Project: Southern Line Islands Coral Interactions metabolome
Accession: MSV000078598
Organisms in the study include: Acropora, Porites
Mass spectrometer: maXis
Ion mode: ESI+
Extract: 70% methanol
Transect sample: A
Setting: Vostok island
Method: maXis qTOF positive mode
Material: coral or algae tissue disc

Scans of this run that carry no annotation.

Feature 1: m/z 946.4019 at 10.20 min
w, 0-5%: 195.1803 205.1402 227.0435 268.2493 272.2907 299.2461 327.1495 331.3681 336.3362 389.4161 392.9514 415.9470 435.4536 438.6786 454.2992 468.0244 482.7538 494.7892 496.7820 501.6896 543.1374 546.6920 586.7120 631.1674 671.7250 677.2150 719.7747 754.8121 861.9135 944.1335 | m, 5-30%: 431.0882 467.7358 468.7369 480.7557 917.0274 | s, 30-100%: 466.7292

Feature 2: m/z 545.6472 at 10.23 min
m, 5-30%: 108.0937 124.1454 219.1172 227.0519 233.2057 238.2912 261.1789 261.2207 263.2418 275.3201 291.2437 318.2630 319.3555 336.3973 360.4102 376.2708 387.3281 395.3728 444.3741 483.5533 489.5377 500.5074 501.5857 515.4780 529.5189 542.3510 544.1198 | s, 30-100%: 179.1440 305.2928 415.4507 502.7041 542.3583 543.1103 543.3452 543.6218 543.6874

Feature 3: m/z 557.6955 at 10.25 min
m, 5-30%: 219.0040 219.2191 291.3633 353.3156 376.4630 385.4726 391.4475 499.6551 511.5127 515.5408 517.0560 542.6517 554.6291 554.8229 556.1036 | s, 30-100%: 117.1335 142.1361 159.0320 184.9679 217.0128 227.0486 261.2512 263.1566 291.2682 313.3131 315.3080 499.6078 501.5846 532.5596 554.5988 555.1060 555.6169 555.7054

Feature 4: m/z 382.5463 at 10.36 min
m, 5-30%: 96.1231 98.1318 121.1029 123.1243 135.1291 137.1006 149.1107 153.1210 154.0757 154.1844 159.2087 161.0756 187.1898 193.1460 198.1490 219.2159 234.2353 251.2108 255.1889 261.2371 267.2129 273.2399 275.2506 291.2245 293.2763 295.2635 304.8379 309.2640 317.3141 323.2522 325.3347 342.2359 343.3452 | s, 30-100%: 158.2077

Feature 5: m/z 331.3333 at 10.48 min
m, 5-30%: 221.1844 240.7309 | s, 30-100%: 54.9324 91.0893 105.1055 114.1402 120.1374 131.9880 135.0609 150.1301 183.1759 207.2202 215.2011 217.1561 219.2172 252.8660 259.2522 261.1659 275.2756 311.2390 313.2791 317.3083 325.3687 329.3843

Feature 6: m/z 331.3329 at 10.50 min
s, 30-100%: 119.0600 123.1252 123.1628 133.0353 153.1550 159.1644 159.1820 195.1687 197.2012 217.1623 229.1836 238.2177 261.2113 261.2628 263.2423 270.2510 273.2863 276.2724 329.3284

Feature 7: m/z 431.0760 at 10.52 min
m, 5-30%: 137.1117 141.1499 160.0221 160.1682 177.1598 191.2155 231.1650 233.2154 251.2249 261.2182 261.2531 279.2751 291.2768 301.3087 305.3405 307.3123 313.2800 331.3333 343.3020 361.3640 362.3636 364.3442 371.3404 371.4378 373.3776 373.4546 375.3572 380.7485 387.4231 389.4041 415.4598 429.4020 | s, 30-100%: 159.0282 227.0462 429.4686 429.5086

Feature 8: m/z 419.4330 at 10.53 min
m, 5-30%: 206.2363 | s, 30-100%: 107.1255 111.0862 112.0955 123.0857 137.1069 138.0502 138.1531 167.1321 176.1042 189.2060 193.1582 194.1693 205.1629 221.9406 247.2953 250.2087 267.2330 273.2439 278.2449 289.3233 292.2152 305.2361 305.2870 321.3409 333.3405 334.3532 347.3211 353.3193 355.3764 359.3575 363.4026 375.3572 417.4075 417.4644 417.4988

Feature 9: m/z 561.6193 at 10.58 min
m, 5-30%: 109.1421 136.1624 179.1384 218.1745 227.0315 234.2087 291.2230 300.2906 308.2763 333.4037 334.3821 349.3652 352.3429 359.1569 369.4562 389.4383 427.2948 427.4641 482.5322 515.5208 516.1221 520.8039 525.9496 543.6109 550.4077 | s, 30-100%: 277.2869 293.2782 389.4697 449.4639 450.4724 501.5868 558.7074 559.6652 559.7147 559.7510

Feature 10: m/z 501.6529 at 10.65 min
m, 5-30%: 123.1485 147.0904 149.1422 161.0181 184.1574 195.1718 232.9908 245.1588 259.1787 263.2198 264.2859 272.2271 308.8368 319.2811 361.4182 375.4575 380.9571 388.3822 389.3674 416.4765 431.4230 441.5043 445.3248 457.4303 471.4843 472.4962 487.5146 498.7502 499.5476 499.7561 | s, 30-100%: 159.0203 227.0271

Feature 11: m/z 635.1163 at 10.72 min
m, 5-30%: 133.0333 133.1297 134.1352 149.1149 159.0215 160.1650 170.1088 183.2021 225.1593 228.0284 241.1950 244.0225 266.2245 295.0425 300.0851 306.3412 317.3319 333.4094 347.3477 363.0589 364.0649 373.3622 431.0684 448.3557 485.5407 494.7509 495.7754 543.7913 559.6497 569.7138 571.5502 572.7087 577.6766 599.1326 632.8021 | s, 30-100%: 227.0339

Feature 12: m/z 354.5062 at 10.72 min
m, 5-30%: 105.0412 287.2638 287.2874 | s, 30-100%: 103.1324 109.1380 110.1384 126.1679 138.1764 143.1169 167.1647 179.1299 184.1759 185.1822 189.1771 199.0994 200.1343 211.2091 237.1624 238.8821 243.1402 243.1961 252.0789 253.1957 277.2752 289.2407 295.2670 328.8918 336.3152 339.0181 352.1983 352.3328 352.4187
